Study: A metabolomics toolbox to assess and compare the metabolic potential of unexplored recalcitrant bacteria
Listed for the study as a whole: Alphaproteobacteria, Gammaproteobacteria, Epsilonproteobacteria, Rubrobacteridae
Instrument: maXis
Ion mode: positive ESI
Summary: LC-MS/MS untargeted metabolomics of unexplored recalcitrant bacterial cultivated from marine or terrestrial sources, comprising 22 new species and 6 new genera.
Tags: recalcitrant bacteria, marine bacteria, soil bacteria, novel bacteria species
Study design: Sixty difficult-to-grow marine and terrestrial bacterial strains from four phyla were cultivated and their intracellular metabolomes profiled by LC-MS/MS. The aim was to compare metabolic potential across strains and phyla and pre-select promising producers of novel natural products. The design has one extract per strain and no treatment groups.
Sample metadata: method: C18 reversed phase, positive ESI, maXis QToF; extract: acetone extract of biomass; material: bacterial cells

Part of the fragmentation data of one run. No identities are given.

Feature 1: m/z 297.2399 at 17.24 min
297.240 100, 74.097 21

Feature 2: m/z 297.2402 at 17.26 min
297.240 100, 74.097 26

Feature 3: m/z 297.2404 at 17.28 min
297.240 100, 90.977 13, 74.097 20

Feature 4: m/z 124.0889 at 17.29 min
124.087 100, 122.097 14, 84.959 4

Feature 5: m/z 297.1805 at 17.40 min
90.977 94, 74.097 100

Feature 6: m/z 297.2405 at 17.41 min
297.240 100, 74.096 28

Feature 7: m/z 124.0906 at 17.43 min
124.087 100, 122.097 14, 83.061 7

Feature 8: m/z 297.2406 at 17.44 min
297.241 100, 90.976 11, 74.097 19

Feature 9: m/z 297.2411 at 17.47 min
297.240 100, 74.097 30

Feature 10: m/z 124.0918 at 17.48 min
122.096 100, 83.060 49

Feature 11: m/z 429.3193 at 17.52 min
429.319 100, 311.295 5, 226.952 15, 158.964 12, 90.977 10

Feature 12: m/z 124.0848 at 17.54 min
124.087 100, 122.097 11, 84.961 3, 83.060 4

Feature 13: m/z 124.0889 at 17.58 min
124.087 100, 122.097 11, 83.061 4

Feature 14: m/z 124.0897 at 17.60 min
124.087 100, 122.097 11, 83.060 5

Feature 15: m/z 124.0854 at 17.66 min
124.087 100, 122.097 16, 83.060 5

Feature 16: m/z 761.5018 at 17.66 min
761.501 100, 226.952 5

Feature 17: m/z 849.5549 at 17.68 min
849.554 100

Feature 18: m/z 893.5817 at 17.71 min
893.581 100

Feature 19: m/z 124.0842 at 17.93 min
124.088 100, 122.097 12, 83.061 5

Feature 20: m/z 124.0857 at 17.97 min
124.087 100, 122.097 13, 83.060 4

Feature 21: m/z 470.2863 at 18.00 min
470.285 100

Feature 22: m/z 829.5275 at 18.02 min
829.529 100, 226.952 2

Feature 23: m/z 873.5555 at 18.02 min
873.556 100

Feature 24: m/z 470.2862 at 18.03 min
470.285 100

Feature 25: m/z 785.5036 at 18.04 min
785.503 100, 226.953 2

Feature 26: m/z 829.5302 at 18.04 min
829.528 100

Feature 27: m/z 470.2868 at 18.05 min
470.286 100, 89.060 4

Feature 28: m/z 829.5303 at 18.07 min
829.530 100

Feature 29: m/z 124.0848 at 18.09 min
124.087 100, 122.097 11, 83.061 5

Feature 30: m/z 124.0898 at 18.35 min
124.088 100, 122.097 10, 83.061 7
